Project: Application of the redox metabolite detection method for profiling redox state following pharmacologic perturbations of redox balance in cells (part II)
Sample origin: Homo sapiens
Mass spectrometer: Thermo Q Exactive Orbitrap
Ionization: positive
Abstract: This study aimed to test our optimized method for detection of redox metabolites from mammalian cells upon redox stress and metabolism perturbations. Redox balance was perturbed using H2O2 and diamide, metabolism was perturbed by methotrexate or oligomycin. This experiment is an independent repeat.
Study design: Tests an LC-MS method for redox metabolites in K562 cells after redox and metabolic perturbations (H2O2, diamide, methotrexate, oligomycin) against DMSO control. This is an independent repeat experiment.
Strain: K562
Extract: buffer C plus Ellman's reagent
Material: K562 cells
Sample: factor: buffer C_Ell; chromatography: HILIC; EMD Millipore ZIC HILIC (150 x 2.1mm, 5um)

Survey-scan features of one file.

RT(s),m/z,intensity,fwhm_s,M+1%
203,179.106,6.7e4,11,-
203,720.551,6.6e4,11,-
203,273.253,6.1e4,11,-
205,472.915,3.3e5,19,-
205,147.076,2.0e5,17,-
205,391.071,1.7e5,19,-
208,375.097,7.9e5,26,24
208,74.098,3.2e5,17,-
208,217.121,1.7e5,9,-
208,154.061,1.6e5,15,-
208,460.268,1.5e5,56,-
208,153.066,1.4e5,13,-
208,532.439,1.3e5,39,-
208,330.008,9.6e4,15,-
208,353.093,8.8e4,15,-
208,708.510,7.0e4,15,-
208,526.430,6.6e4,19,-
210,709.195,3.8e5,34,34
210,910.847,3.2e5,23,33
210,803.041,1.9e5,17,-
210,167.081,1.9e5,17,-
210,146.027,1.7e5,17,-
210,331.107,1.5e5,21,-
210,916.830,1.4e5,17,-
210,158.117,1.2e5,19,-
210,286.102,1.2e5,15,-
210,177.113,1.0e5,52,-
210,90.091,7.7e4,15,-
212,245.149,2.5e5,21,-
212,426.204,2.2e5,26,-
212,138.055,8.7e4,9,-
212,234.185,8.3e4,30,-
212,304.247,8.1e4,26,-
214,283.103,4.0e5,19,-
214,599.056,3.8e5,28,-
214,187.126,2.2e5,139,-
214,533.016,1.7e5,28,-
214,808.552,1.5e5,34,-
214,233.149,1.4e5,38,-
214,116.070,1.2e5,67,-
214,147.091,8.8e4,15,-
214,81.393,7.5e4,19,-
216,134.060,8.4e5,13,-
216,900.857,8.2e5,21,35
216,121.039,7.4e5,15,-
216,662.019,5.3e5,26,-
216,139.050,4.9e5,17,-
216,113.071,4.2e5,13,-
216,124.075,3.3e5,15,-
216,229.154,3.3e5,45,-
216,171.078,2.7e5,15,-
216,123.091,2.0e5,30,-
216,399.126,1.7e5,21,-
216,142.086,1.7e5,17,-
216,279.133,1.4e5,34,-
216,199.169,1.4e5,116,-
216,491.946,1.2e5,13,-
216,91.771,6.7e4,19,-
216,76.356,6.4e4,11,-
218,118.122,6.5e5,13,-
218,478.000,2.7e5,23,-
218,122.096,2.6e5,114,-
218,356.278,2.5e5,129,-
218,250.999,1.8e5,40,-
218,462.145,1.7e5,88,-
218,664.460,1.5e5,21,-
218,344.181,1.4e5,23,-
218,119.089,1.3e5,17,-
218,389.239,1.1e5,19,-
218,179.106,8.4e4,17,-
218,118.501,6.9e4,19,-
220,151.061,7.4e5,15,-
220,172.115,3.9e5,139,-
220,473.973,3.6e5,23,-
220,894.848,3.4e5,21,-
220,312.129,2.8e5,13,-
220,902.856,2.6e5,21,-
220,445.725,2.1e5,17,-
220,97.651,1.6e5,21,-
220,162.076,1.3e5,82,-
220,356.114,1.2e5,13,-
220,600.058,1.2e5,15,-
220,152.128,9.9e4,13,-
220,76.356,6.7e4,11,-
222,446.003,8.0e5,15,-
222,150.112,5.2e5,19,-
222,97.652,1.8e5,21,-
222,115.123,1.7e5,82,-
222,374.062,1.3e5,9,-
222,469.906,1.1e5,26,-
222,610.182,9.6e4,17,-
222,97.101,8.8e4,17,-
222,410.185,8.7e4,9,-
222,143.081,7.9e4,9,-
222,344.227,6.5e4,9,-
225,199.026,8.3e5,15,-
225,532.014,7.7e5,26,-
225,881.874,6.9e5,21,43
225,428.950,4.7e5,25,-
225,169.068,3.7e5,13,-
